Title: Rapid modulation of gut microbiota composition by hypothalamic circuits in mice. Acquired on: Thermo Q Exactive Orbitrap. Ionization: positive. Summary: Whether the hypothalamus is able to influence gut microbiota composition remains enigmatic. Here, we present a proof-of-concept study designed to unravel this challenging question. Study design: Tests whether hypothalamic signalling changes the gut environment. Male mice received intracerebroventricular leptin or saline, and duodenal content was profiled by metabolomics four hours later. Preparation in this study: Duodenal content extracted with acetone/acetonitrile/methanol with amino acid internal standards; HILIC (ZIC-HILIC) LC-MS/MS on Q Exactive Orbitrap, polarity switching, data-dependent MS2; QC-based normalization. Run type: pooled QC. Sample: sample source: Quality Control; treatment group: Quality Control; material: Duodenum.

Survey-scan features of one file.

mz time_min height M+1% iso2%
450.2694 2.52 4.8e4 - -
770.5684 2.52 3.4e4 - -
540.3369 2.52 3.4e4 - -
181.1334 2.52 3.2e4 - -
235.0744 2.52 2.9e4 - -
327.1657 2.52 2.8e4 - -
182.0091 2.52 2.5e4 - -
105.0447 2.52 2.5e4 - -
362.2028 2.57 6.9e5 - -
529.2938 2.57 6.7e5 37 -
788.5428 2.57 2.1e5 45 -
147.0763 2.57 1.9e5 - -
277.0849 2.57 1.4e5 - -
790.5579 2.57 1.1e5 - -
434.2379 2.57 9.6e4 - -
484.3124 2.57 7.7e4 - -
223.1690 2.57 5.2e4 - -
133.0760 2.57 5.0e4 - -
337.2729 2.57 4.9e4 - -
95.0562 2.57 4.6e4 - -
742.5368 2.57 4.6e4 - -
284.1602 2.57 3.7e4 - -
114.1277 2.57 2.9e4 - -
86.0711 2.57 2.8e4 - -
131.0814 2.57 2.6e4 - -
192.1019 2.57 2.2e4 - -
106.0685 2.57 2.1e4 - -
90.0549 2.62 1.2e6 - -
74.0964 2.62 1.0e6 - -
403.2182 2.62 5.7e5 - -
292.1209 2.62 4.5e5 - -
226.1435 2.62 2.5e5 - -
146.0269 2.62 2.3e5 - -
513.2984 2.62 2.2e5 38 -
207.0570 2.62 1.9e5 - -
150.0341 2.62 1.6e5 - -
276.1009 2.62 1.5e5 - -
118.0684 2.62 1.4e5 - -
371.2283 2.62 1.2e5 - -
512.3074 2.62 1.0e5 - -
168.1017 2.62 8.9e4 - -
303.1546 2.62 8.8e4 - -
666.3840 2.62 8.3e4 - -
534.3089 2.62 7.2e4 - -
318.1655 2.62 5.7e4 - -
520.2704 2.62 4.6e4 - -
431.2495 2.62 4.6e4 - -
746.5680 2.62 4.2e4 50 -
210.1123 2.62 4.1e4 - -
135.0790 2.62 2.9e4 - -
494.2567 2.62 2.8e4 - -
348.1838 2.62 2.8e4 - -
105.0698 2.62 2.7e4 - -
202.1299 2.62 2.5e4 - -
160.0968 2.62 2.5e4 - -
89.0791 2.62 2.3e4 - -
192.1382 2.62 2.2e4 - -
173.0848 2.68 1.2e6 - -
189.0868 2.68 3.0e5 - -
83.0803 2.68 2.3e5 - -
130.0499 2.68 2.1e5 - -
150.0773 2.68 1.1e5 - -
532.2934 2.68 3.5e4 - -
511.3320 2.68 3.4e4 - -
162.0574 2.73 9.4e5 - -
466.3158 2.73 7.0e5 29 -
430.2941 2.73 5.4e4 - -
316.1862 2.73 4.5e4 - -
335.2116 2.79 1.1e6 14 -
416.2134 2.79 2.9e5 18 -
294.2059 2.79 2.1e5 - -
498.3240 2.79 1.3e5 - -
433.2405 2.79 1.0e5 - -
718.5370 2.79 6.9e4 - -
438.2692 2.79 5.9e4 - -
241.1179 2.79 3.7e4 - -
388.2073 2.79 3.7e4 - -
184.0603 2.84 2.8e5 - -
201.1233 2.84 1.3e5 - -
245.0952 2.84 9.0e4 - -
228.0863 2.84 8.5e4 - -
510.3282 2.84 6.6e4 - -
189.1233 2.84 6.2e4 - -
659.3389 2.84 5.1e4 - -
212.0915 2.84 4.7e4 - -
83.0722 2.84 4.1e4 - -
482.2931 2.90 5.7e5 32 -
330.2019 2.90 4.3e5 - -
163.0578 2.90 4.3e5 - -
145.0317 2.90 4.2e5 - -
290.1164 2.90 4.0e5 - -
325.2117 2.90 3.5e5 - -
661.3549 2.90 3.1e5 - -
165.0620 2.90 2.3e5 - -
229.1181 2.90 1.8e5 - -
327.1005 2.90 1.6e5 - -
165.0574 2.90 1.6e5 - -
114.0372 2.90 1.4e5 - -
163.0558 2.90 1.2e5 - -
116.0528 2.90 1.2e5 - -
122.0270 2.90 8.6e4 - -
175.1074 2.90 6.0e4 - -
122.0600 2.90 4.7e4 - -
83.0699 2.90 4.6e4 - -
282.1193 2.90 4.3e4 - -
182.1386 2.90 3.4e4 - -
72.0444 2.90 3.4e4 - -
87.0552 2.90 3.2e4 - -
99.0552 2.90 2.3e4 - -
95.0356 2.90 2.1e4 - -
90.0549 2.95 1.0e6 - -
675.3336 2.95 4.9e5 33 -
203.1026 2.95 1.1e5 - -
162.0483 2.95 1.0e5 - -
428.2503 2.95 6.6e4 - -
528.3164 2.95 5.2e4 - -
211.1328 2.95 3.6e4 - -
160.1331 2.95 2.9e4 - -
167.0927 2.95 2.1e4 - -
172.1079 2.95 2.0e4 - -
108.0681 3.01 5.6e5 - -
210.1487 3.01 5.0e5 - -
233.1129 3.01 2.4e5 - -
215.1025 3.01 1.9e5 - -
120.0654 3.01 1.7e5 - -
317.1890 3.01 1.4e5 - -
272.1601 3.01 9.9e4 - -
406.1702 3.01 9.7e4 - -
138.0661 3.01 5.1e4 - -
95.0572 3.01 4.8e4 - -
300.2894 3.01 2.6e4 - -
152.1182 3.01 2.5e4 - -
326.3777 3.06 1.2e6 - -
514.2830 3.06 1.0e6 31 3
496.2720 3.06 8.2e5 28 -
60.0810 3.06 2.5e5 - -
108.0807 3.06 8.2e4 - -
375.1293 3.06 7.9e4 - -
286.1759 3.06 6.5e4 - -
198.0760 3.06 3.5e4 - -
105.0740 3.06 2.8e4 - -
369.3512 3.06 2.8e4 - -
134.0712 3.06 2.7e4 - -
71.0604 3.12 4.9e4 - -
537.2985 3.12 4.1e4 - -
536.2649 3.12 2.9e4 - -
243.1336 3.12 2.2e4 - -
102.0913 3.17 6.5e5 - -
67.0418 3.17 3.1e5 - -
226.1435 3.17 1.5e5 - -
496.3086 3.17 1.5e5 31 -
162.1276 3.17 1.2e5 - -
92.0026 3.17 7.2e4 - -
375.1868 3.22 3.0e5 17 -
76.0736 3.22 2.9e5 - -
83.0401 3.22 2.5e5 - -
83.0812 3.22 1.8e5 - -
142.0974 3.22 3.2e4 - -
112.0869 3.22 3.2e4 - -
159.1127 3.22 2.9e4 - -
283.1749 3.22 2.6e4 - -
515.3146 3.28 8.1e5 30 -
304.2852 3.28 6.2e5 - -
182.1538 3.28 3.0e5 - -
276.2683 3.28 2.1e5 - -
480.2770 3.28 1.6e5 - -
529.2940 3.28 1.5e5 - -
240.1954 3.28 1.4e5 - -
371.2282 3.28 1.1e5 - -
304.2658 3.28 9.1e4 - -
517.2925 3.28 5.7e4 - -
212.1391 3.28 4.0e4 - -
90.0939 3.28 3.3e4 - -
198.1488 3.28 3.2e4 - -
345.2308 3.28 2.9e4 - -
192.1382 3.28 2.8e4 - -
117.0658 3.28 2.8e4 - -
154.0974 3.28 2.6e4 - -
172.1523 3.28 2.3e4 - -
115.0753 3.28 2.1e4 - -
103.0694 3.33 9.5e5 - -
104.0705 3.33 5.2e5 - -
122.0690 3.33 3.9e5 - -
152.0705 3.33 3.3e5 - -
103.0632 3.33 2.7e5 - -
304.1496 3.33 2.1e5 - -
527.3688 3.33 1.5e5 - -
560.3357 3.33 1.3e5 - -
300.1915 3.33 1.2e5 - -
240.0685 3.33 1.1e5 - -
510.3427 3.33 9.6e4 - -
714.5055 3.33 7.8e4 - -
416.2273 3.33 5.4e4 - -
276.1009 3.33 4.1e4 - -
521.3342 3.33 4.0e4 - -
148.1119 3.33 4.0e4 - -
130.1623 3.33 3.8e4 - -
167.0814 3.33 3.4e4 - -
224.1280 3.33 2.9e4 - -
228.1956 3.39 1.7e5 - -
